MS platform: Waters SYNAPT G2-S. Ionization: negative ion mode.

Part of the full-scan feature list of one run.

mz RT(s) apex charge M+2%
157.087 724 8.7e1 - -
322.212 725 2.3e2 - -
333.134 725 2.3e2 - -
176.885 725 1.6e2 - -
241.010 725 1.2e2 - -
397.333 727 3.1e2 - -
295.172 727 1.9e2 - -
158.082 727 1.8e2 - -
307.262 728 5.9e2 - -
378.752 728 3.3e2 - -
272.885 728 2.1e2 - -
171.067 728 2.1e2 - -
335.224 728 2.1e2 - -
407.191 728 1.9e2 - -
324.811 728 8.9e1 - -
342.872 729 3.8e2 - -
200.850 729 3.0e2 - -
128.928 729 2.0e2 - -
248.960 730 4.7e2 - -
296.793 730 2.6e2 - -
641.425 730 2.2e2 - -
343.214 730 2.0e2 - -
327.253 731 3.0e2 - -
911.665 731 2.6e2 1 -
410.859 731 1.8e2 - -
337.204 732 7.4e2 - -
294.182 732 6.4e2 - -
173.082 732 6.0e2 - -
137.025 732 6.0e2 - -
395.244 732 5.6e2 - -
138.020 732 5.0e2 - -
186.113 732 4.1e2 - -
239.064 732 4.0e2 - -
805.616 732 3.8e2 - -
172.958 732 3.7e2 - -
422.228 732 3.3e2 - -
381.231 732 3.1e2 - -
271.228 732 2.8e2 - -
313.239 732 2.7e2 - -
330.915 732 2.7e2 - -
